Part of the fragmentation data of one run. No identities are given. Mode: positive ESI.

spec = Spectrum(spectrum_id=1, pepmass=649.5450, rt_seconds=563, peaks=[
    (337.1050, 100),
    (338.1083, 19),
    (647.4794, 4),
    (646.5196, 3),
    (647.5321, 3),
    (115.1103, 3),
    (647.4243, 3),
    (646.4460, 3),
    (646.6222, 3),
    (339.1088, 3),
    (337.1646, 3),
    (283.2657, 2),
    (562.1902, 2),
    (565.4432, 2)
])

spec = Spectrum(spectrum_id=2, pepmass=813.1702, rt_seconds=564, peaks=[
    (810.1136, 100),
    (810.6158, 99),
    (809.6083, 97),
    (811.1106, 44),
    (365.1326, 40),
    (233.1729, 21),
    (173.1532, 19),
    (115.1100, 18),
    (811.6171, 17),
    (214.1528, 16),
    (231.2023, 15),
    (117.0909, 13),
    (283.2570, 13),
    (284.2611, 12),
    (371.2434, 9),
    (669.9709, 9),
    (809.1014, 9),
    (429.2781, 9),
    (661.4446, 9),
    (121.1019, 8),
    (243.1721, 8),
    (795.5515, 8),
    (115.0784, 8),
    (116.1150, 8),
    (185.1330, 8),
    (187.1486, 8),
    (365.1789, 8),
    (501.8821, 8)
])

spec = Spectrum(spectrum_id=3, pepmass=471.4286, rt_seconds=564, peaks=[
    (207.1023, 100),
    (469.3269, 45),
    (247.1314, 23),
    (208.1022, 15),
    (178.1022, 12),
    (338.1550, 12),
    (190.1006, 11),
    (337.1076, 11),
    (119.0908, 10),
    (469.3922, 9),
    (125.0637, 9),
    (189.1013, 9),
    (353.1253, 9),
    (84.9830, 9),
    (137.0960, 9),
    (261.1055, 9),
    (126.0998, 8),
    (134.0839, 8),
    (191.1081, 8),
    (198.1535, 8),
    (217.0452, 8),
    (192.9403, 8),
    (231.0947, 8),
    (390.2826, 8),
    (468.3657, 8),
    (129.9853, 8),
    (154.0892, 8),
    (221.2247, 8)
])

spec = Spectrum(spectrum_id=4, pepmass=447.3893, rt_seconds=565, peaks=[
    (149.0227, 100),
    (167.0346, 39),
    (168.0350, 16),
    (141.1635, 16),
    (307.1919, 14),
    (107.9716, 13),
    (433.2032, 13),
    (133.0843, 9),
    (282.0536, 8),
    (105.0353, 8),
    (281.1427, 8),
    (315.1734, 8),
    (366.1792, 8),
    (112.0443, 7),
    (151.0976, 7),
    (410.3834, 7),
    (445.2805, 7),
    (445.3170, 7),
    (171.0982, 7),
    (121.0315, 6),
    (365.1393, 6),
    (444.3480, 6),
    (445.3636, 6)
])

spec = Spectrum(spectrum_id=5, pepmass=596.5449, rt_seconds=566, peaks=[
    (295.1906, 100),
    (183.1027, 35),
    (296.1901, 25),
    (283.2644, 17),
    (213.1127, 15),
    (277.1770, 15),
    (151.1111, 11),
    (279.1946, 11),
    (593.4639, 10),
    (237.2254, 10),
    (105.0700, 9),
    (279.2260, 9),
    (259.1716, 9),
    (125.0617, 8),
    (293.1759, 8),
    (297.2030, 8),
    (195.1005, 8),
    (594.5059, 7),
    (189.1178, 7),
    (137.0946, 7),
    (339.3353, 6),
    (411.3647, 6),
    (337.1063, 6),
    (261.2316, 6),
    (269.2447, 6),
    (128.0791, 6),
    (137.0542, 6),
    (167.1059, 6)
])

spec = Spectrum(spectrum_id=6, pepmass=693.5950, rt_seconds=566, peaks=[
    (255.2287, 100),
    (173.1540, 69),
    (691.5214, 59),
    (381.1128, 54),
    (691.5605, 51),
    (297.2855, 40),
    (297.2360, 39),
    (300.2741, 39),
    (195.1256, 37),
    (221.1213, 36),
    (421.3228, 36),
    (625.5168, 34),
    (327.7641, 33),
    (484.2756, 33),
    (213.1522, 31),
    (468.2945, 31),
    (476.3795, 31),
    (689.6764, 31),
    (690.9406, 31),
    (214.1869, 30),
    (264.9274, 30),
    (289.2416, 30),
    (291.1926, 30),
    (383.1079, 30),
    (385.2375, 30),
    (407.3039, 30),
    (408.3881, 30),
    (624.4710, 30)
])

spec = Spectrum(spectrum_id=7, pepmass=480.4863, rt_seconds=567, peaks=[
    (226.2158, 100),
    (244.2262, 37),
    (227.2211, 20),
    (245.2303, 12),
    (254.2480, 8),
    (283.1732, 7),
    (298.2697, 5),
    (117.0943, 5),
    (130.9322, 4),
    (215.1773, 4),
    (157.1324, 4),
    (203.0988, 4),
    (272.2689, 4),
    (263.1954, 4),
    (141.1134, 3),
    (210.1582, 3),
    (220.1111, 3),
    (228.2170, 3),
    (239.1480, 3),
    (259.0475, 3),
    (279.9236, 3),
    (281.2492, 3),
    (393.2931, 3),
    (440.4182, 3),
    (112.0906, 3),
    (435.3651, 3),
    (91.0520, 3),
    (177.1138, 3)
])

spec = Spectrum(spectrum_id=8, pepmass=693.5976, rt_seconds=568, peaks=[
    (255.2318, 100),
    (685.5142, 67),
    (115.1133, 65),
    (173.1498, 61),
    (685.0131, 58),
    (686.0118, 58),
    (693.5967, 56),
    (690.5613, 53),
    (691.5770, 53),
    (691.5238, 47),
    (381.1115, 44),
    (676.5852, 44),
    (691.4415, 44),
    (277.9279, 43),
    (297.2804, 43),
    (233.1687, 39),
    (233.2365, 39),
    (269.7234, 39),
    (397.3571, 38),
    (690.5012, 38),
    (261.9228, 36),
    (129.0913, 33),
    (652.4905, 33),
    (141.1106, 32),
    (255.1452, 32),
    (299.2441, 32),
    (158.9622, 31),
    (175.1321, 31)
])

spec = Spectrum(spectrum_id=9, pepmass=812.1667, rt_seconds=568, peaks=[
    (809.6127, 100),
    (810.1171, 90),
    (810.6155, 43),
    (283.2624, 29),
    (173.1550, 24),
    (808.6707, 19),
    (231.1932, 16),
    (337.1030, 11),
    (809.6817, 10),
    (115.1119, 9),
    (233.1756, 9),
    (801.0966, 8),
    (365.1421, 8),
    (117.0910, 8),
    (545.3619, 7),
    (311.2194, 7),
    (284.2639, 7),
    (561.3920, 6),
    (809.0031, 6),
    (208.1310, 6),
    (349.2537, 6),
    (810.5014, 5),
    (273.2343, 5),
    (702.8235, 5),
    (175.1310, 5),
    (337.2487, 5),
    (375.2134, 5),
    (502.4420, 5)
])

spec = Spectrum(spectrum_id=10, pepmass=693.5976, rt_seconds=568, peaks=[
    (173.1517, 100),
    (685.0148, 97),
    (685.5131, 88),
    (117.0920, 69),
    (115.1135, 62),
    (691.5381, 61),
    (686.0120, 51),
    (690.5645, 51),
    (298.7390, 49),
    (309.2817, 48),
    (283.2629, 39),
    (690.5208, 39),
    (447.2784, 37),
    (255.2332, 36),
    (337.0986, 35),
    (231.1958, 33),
    (232.1809, 32),
    (281.1458, 32),
    (386.3094, 30),
    (543.3815, 30),
    (368.2745, 29),
    (619.1424, 29),
    (405.3276, 28),
    (674.0944, 28)
])

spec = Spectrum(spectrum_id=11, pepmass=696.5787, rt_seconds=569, peaks=[
    (693.5286, 100),
    (694.0289, 81),
    (694.5316, 35),
    (695.0291, 20),
    (173.1522, 17),
    (233.1746, 11),
    (309.2748, 11),
    (686.0339, 11),
    (117.0901, 9),
    (115.1110, 9),
    (685.5236, 8),
    (175.1290, 8),
    (687.9888, 7),
    (694.6094, 6),
    (234.1879, 6),
    (685.0114, 6),
    (692.5116, 5),
    (693.4392, 5),
    (687.4894, 5),
    (415.3322, 5),
    (487.3122, 5),
    (231.1910, 5),
    (243.1694, 5),
    (694.9576, 5),
    (177.1349, 4),
    (263.2437, 4),
    (672.0981, 4),
    (221.0826, 4)
])

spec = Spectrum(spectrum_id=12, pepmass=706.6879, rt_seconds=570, peaks=[
    (365.1341, 100),
    (366.1388, 20),
    (283.2648, 19),
    (284.2671, 8),
    (269.2470, 8),
    (367.1413, 7),
    (704.0004, 7),
    (255.2316, 5),
    (281.2483, 5),
    (309.2769, 4),
    (704.5062, 4),
    (645.4570, 4),
    (214.1549, 4),
    (232.1861, 4),
    (227.1970, 4),
    (95.0882, 4),
    (243.1696, 4),
    (283.1867, 4),
    (121.0692, 4),
    (251.1631, 4),
    (298.7427, 3),
    (381.3158, 3),
    (676.5545, 3),
    (699.0168, 3),
    (117.0889, 3),
    (134.1023, 3),
    (165.1251, 3),
    (226.9483, 3)
])

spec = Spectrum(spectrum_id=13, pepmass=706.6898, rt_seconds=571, peaks=[
    (365.1351, 100),
    (366.1378, 39),
    (283.2611, 9),
    (255.2294, 8),
    (173.1526, 6),
    (367.1449, 6),
    (256.2376, 5),
    (704.5740, 5),
    (284.2641, 4),
    (347.2779, 4),
    (228.2101, 4),
    (233.1696, 4),
    (186.1218, 4),
    (563.4308, 3),
    (310.2927, 3),
    (663.4380, 3),
    (195.2199, 3),
    (323.2978, 3),
    (115.1135, 3),
    (125.0952, 3),
    (366.1859, 3),
    (243.1819, 3),
    (670.5715, 3),
    (690.5846, 3),
    (269.2457, 3),
    (317.2463, 3),
    (349.2164, 3),
    (543.3793, 3)
])

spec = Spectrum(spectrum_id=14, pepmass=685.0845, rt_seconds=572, peaks=[
    (173.1537, 100),
    (233.1738, 91),
    (115.1120, 76),
    (231.1944, 69),
    (289.2404, 62),
    (269.7171, 51),
    (683.0206, 44),
    (270.2203, 42),
    (232.2021, 38),
    (682.5840, 38),
    (301.2196, 38),
    (385.8038, 37),
    (443.8453, 33),
    (682.6358, 32),
    (298.7404, 31),
    (327.7666, 30),
    (367.1477, 29),
    (651.0843, 29),
    (115.0762, 28),
    (602.4792, 28),
    (463.3718, 27),
    (683.5376, 27),
    (356.7887, 25),
    (116.1127, 24),
    (293.7154, 24),
    (365.1346, 24),
    (366.1458, 24),
    (442.3271, 24)
])

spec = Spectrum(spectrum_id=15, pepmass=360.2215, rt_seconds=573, peaks=[
    (163.0756, 100),
    (105.0340, 34),
    (164.0769, 11),
    (178.1234, 3),
    (94.1053, 2),
    (188.9099, 2),
    (223.1006, 2),
    (342.0822, 2),
    (123.9411, 2),
    (141.8936, 2),
    (163.0021, 2),
    (273.9776, 2)
])

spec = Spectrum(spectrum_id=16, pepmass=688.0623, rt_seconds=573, peaks=[
    (685.5165, 100),
    (173.1525, 96),
    (685.0161, 83),
    (686.0208, 80),
    (115.1121, 47),
    (301.2170, 43),
    (231.1978, 40),
    (686.5114, 31),
    (117.0926, 28),
    (291.2079, 25),
    (233.1739, 22),
    (269.7159, 20),
    (357.2773, 20),
    (159.1403, 17),
    (429.2858, 17),
    (289.2331, 17),
    (299.7505, 15),
    (434.3016, 15),
    (150.1410, 15),
    (480.3867, 15),
    (174.1554, 14),
    (302.2100, 14),
    (481.3698, 14),
    (612.4540, 14),
    (213.1667, 13),
    (249.2052, 13),
    (520.9059, 13),
    (143.1112, 13)
])

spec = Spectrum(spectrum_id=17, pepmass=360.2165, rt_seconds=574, peaks=[
    (163.0754, 100),
    (105.0335, 23),
    (164.0793, 18)
])

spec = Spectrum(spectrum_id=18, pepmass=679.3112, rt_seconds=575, peaks=[
    (365.1354, 100),
    (337.1032, 62),
    (366.1373, 25),
    (338.1063, 15),
    (173.1517, 8),
    (231.1880, 6),
    (676.4749, 5),
    (677.4771, 5),
    (174.1617, 5),
    (269.2439, 5),
    (675.9835, 4),
    (117.0896, 4),
    (677.6151, 4),
    (664.4528, 3),
    (676.9839, 3),
    (676.6074, 3),
    (364.9430, 3),
    (405.3312, 3),
    (633.9130, 3),
    (269.7169, 3),
    (367.1422, 3),
    (243.1754, 3),
    (261.7069, 3),
    (327.0753, 3),
    (157.1087, 3),
    (177.0924, 3),
    (284.2613, 3),
    (364.3355, 3)
])

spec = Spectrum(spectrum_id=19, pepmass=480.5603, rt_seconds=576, peaks=[
    (257.2647, 100),
    (256.2653, 89),
    (435.3625, 58),
    (415.1739, 44),
    (151.1439, 42),
    (141.1140, 40),
    (428.4824, 40),
    (441.3322, 40),
    (309.0958, 39),
    (326.3292, 37),
    (465.3729, 37),
    (128.1104, 35),
    (269.2423, 35),
    (445.8003, 35),
    (227.1937, 33),
    (243.9513, 33)
])

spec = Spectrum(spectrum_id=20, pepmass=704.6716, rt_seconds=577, peaks=[
    (365.1357, 100),
    (366.1404, 31),
    (281.2511, 23),
    (702.6203, 9),
    (315.2930, 9),
    (231.1955, 8),
    (695.4679, 8),
    (173.1551, 7),
    (204.1513, 7),
    (701.5255, 7),
    (362.9290, 6),
    (297.2973, 6),
    (701.5710, 6),
    (702.5565, 6),
    (232.1965, 5),
    (233.1709, 5),
    (695.9761, 5),
    (99.0444, 5),
    (251.1558, 5),
    (123.0416, 5),
    (303.8884, 5),
    (309.2734, 5),
    (367.7403, 5),
    (97.0677, 5),
    (135.1136, 5),
    (201.1679, 5),
    (367.1648, 5),
    (447.4041, 5)
])

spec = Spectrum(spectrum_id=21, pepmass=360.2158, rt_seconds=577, peaks=[
    (163.0756, 100),
    (105.0334, 24),
    (164.0778, 17),
    (107.9683, 4),
    (106.0362, 3)
])

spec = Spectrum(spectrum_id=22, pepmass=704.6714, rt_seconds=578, peaks=[
    (365.1346, 100),
    (366.1385, 27),
    (99.0425, 8),
    (281.2454, 8),
    (173.1519, 8),
    (121.0976, 8),
    (107.0870, 7),
    (702.5665, 6),
    (332.2104, 6),
    (282.2510, 6),
    (309.2789, 6),
    (663.4662, 5),
    (702.1806, 5),
    (701.5086, 5),
    (115.0751, 5),
    (622.2881, 5),
    (109.1005, 5),
    (504.3932, 5),
    (135.1192, 4),
    (211.1769, 4),
    (310.2928, 4),
    (612.1124, 4),
    (701.1957, 4),
    (269.7191, 4),
    (272.7021, 4),
    (284.2683, 4),
    (323.2528, 4),
    (513.4224, 4)
])

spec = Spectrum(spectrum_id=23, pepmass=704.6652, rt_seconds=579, peaks=[
    (365.1351, 100),
    (366.1402, 25),
    (281.2464, 13),
    (702.5092, 6),
    (702.5692, 5),
    (121.0998, 4),
    (311.2918, 3),
    (607.3892, 3),
    (702.6268, 3),
    (116.1174, 3),
    (309.2776, 3),
    (407.4160, 3),
    (701.5377, 3),
    (97.9356, 2),
    (248.2090, 2),
    (518.3540, 2),
    (563.7944, 2),
    (700.6008, 2),
    (702.1728, 2),
    (359.1852, 2),
    (209.1534, 2),
    (83.9268, 2),
    (133.0869, 2),
    (232.7448, 2),
    (282.2499, 2),
    (686.8069, 2),
    (173.1504, 2),
    (215.1044, 2)
])

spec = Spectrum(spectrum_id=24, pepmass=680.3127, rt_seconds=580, peaks=[
    (365.1366, 100),
    (337.1046, 51),
    (366.1398, 21),
    (338.1074, 11),
    (367.1433, 6),
    (677.6135, 5),
    (283.2590, 5),
    (289.2415, 4),
    (207.1426, 3),
    (269.7179, 3),
    (383.1431, 3),
    (339.1118, 3),
    (111.0845, 3),
    (265.2058, 3),
    (272.1935, 3),
    (663.4498, 3),
    (221.0858, 3),
    (125.0637, 3),
    (255.2311, 3),
    (298.7462, 3),
    (119.0843, 2),
    (304.2320, 2),
    (337.2525, 2),
    (601.4406, 2),
    (175.1295, 2),
    (378.3475, 2),
    (470.2369, 2),
    (197.9297, 2)
])

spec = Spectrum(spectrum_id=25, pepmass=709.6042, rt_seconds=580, peaks=[
    (365.1359, 100),
    (366.1386, 22),
    (309.2779, 17),
    (367.1431, 5),
    (707.5540, 4),
    (173.1605, 3),
    (707.5718, 3),
    (551.3265, 3),
    (706.5540, 3),
    (707.2817, 3),
    (349.2650, 3),
    (310.2847, 2),
    (705.6133, 2),
    (693.2421, 2),
    (706.4732, 2),
    (700.9855, 2),
    (247.2452, 2),
    (492.2895, 2),
    (708.0212, 2),
    (243.0964, 2)
])

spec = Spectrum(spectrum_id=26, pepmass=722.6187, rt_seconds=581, peaks=[
    (173.1558, 100),
    (283.2629, 96),
    (720.6345, 90),
    (719.6121, 76),
    (381.1125, 59),
    (714.5311, 55),
    (117.0908, 48),
    (714.0468, 48),
    (284.2679, 47),
    (337.1063, 41),
    (720.4979, 39),
    (720.2142, 37),
    (720.5462, 36),
    (282.2452, 35),
    (720.7639, 33),
    (719.4947, 32),
    (299.2377, 31),
    (119.0864, 30),
    (203.1697, 28),
    (115.1135, 27),
    (714.2077, 26),
    (720.0654, 26),
    (167.1111, 24),
    (385.2043, 24),
    (705.5356, 24),
    (715.0708, 24),
    (715.2549, 24),
    (139.1219, 23)
])

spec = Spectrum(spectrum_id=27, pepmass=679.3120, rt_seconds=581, peaks=[
    (365.1357, 100),
    (337.1056, 49),
    (366.1399, 26),
    (338.1050, 13),
    (675.9517, 4),
    (677.4801, 4),
    (175.1312, 3),
    (308.2638, 3),
    (676.6105, 3),
    (283.2639, 3),
    (663.4567, 3),
    (364.9283, 3),
    (330.2563, 3),
    (423.3329, 3),
    (117.0921, 3),
    (243.1013, 3),
    (231.1990, 2),
    (298.7310, 2),
    (367.1440, 2),
    (125.0592, 2),
    (183.1042, 2),
    (338.0634, 2),
    (344.1594, 2),
    (453.3471, 2),
    (664.4532, 2),
    (255.7268, 2),
    (289.2414, 2),
    (323.2943, 2)
])

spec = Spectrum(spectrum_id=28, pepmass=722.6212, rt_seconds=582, peaks=[
    (720.6310, 100),
    (173.1538, 61),
    (283.2610, 55),
    (117.0902, 43),
    (720.5349, 40),
    (115.1106, 39),
    (714.0328, 38),
    (381.1003, 32),
    (714.5337, 32),
    (719.5551, 31),
    (309.2698, 27),
    (715.0410, 27),
    (718.6213, 26),
    (337.1031, 25),
    (716.5237, 25),
    (281.2492, 23),
    (719.6215, 23),
    (307.2667, 23),
    (284.2610, 22),
    (365.1278, 20),
    (720.4648, 20),
    (383.1103, 19),
    (715.5408, 19),
    (719.4815, 19)
])

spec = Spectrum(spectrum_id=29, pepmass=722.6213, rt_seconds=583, peaks=[
    (173.1541, 100),
    (714.0352, 100),
    (283.2611, 94),
    (115.1115, 89),
    (233.1738, 82),
    (117.0949, 77),
    (720.5413, 71),
    (720.6318, 70),
    (714.5335, 62),
    (719.5476, 48),
    (141.1135, 43),
    (381.1126, 43),
    (718.6110, 40),
    (719.6211, 40),
    (231.1937, 35),
    (337.1018, 35),
    (719.8984, 35),
    (174.1598, 34),
    (719.4681, 34),
    (284.2644, 31),
    (716.5220, 30),
    (308.2666, 30),
    (719.4868, 30),
    (281.2468, 29),
    (720.0268, 29),
    (720.2042, 27),
    (429.2824, 26)
])

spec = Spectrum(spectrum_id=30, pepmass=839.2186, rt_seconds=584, peaks=[
    (173.1518, 100),
    (115.1090, 69),
    (836.7206, 66),
    (117.0930, 59),
    (269.2429, 53),
    (227.2079, 48),
    (837.6464, 45),
    (836.5477, 44),
    (837.2330, 44),
    (195.1308, 41),
    (837.1237, 41),
    (174.1649, 39),
    (186.1162, 39),
    (203.0703, 39),
    (443.1175, 39),
    (836.6202, 39),
    (197.1385, 37),
    (233.1664, 37),
    (332.2137, 37),
    (414.8255, 37),
    (470.3311, 37),
    (394.1607, 36),
    (178.1311, 34),
    (314.2946, 34),
    (487.3206, 34),
    (837.5283, 34),
    (157.0999, 33),
    (176.1438, 33)
])

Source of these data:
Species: Homo sapiens
MS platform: maXis
Material: skin swab
Study: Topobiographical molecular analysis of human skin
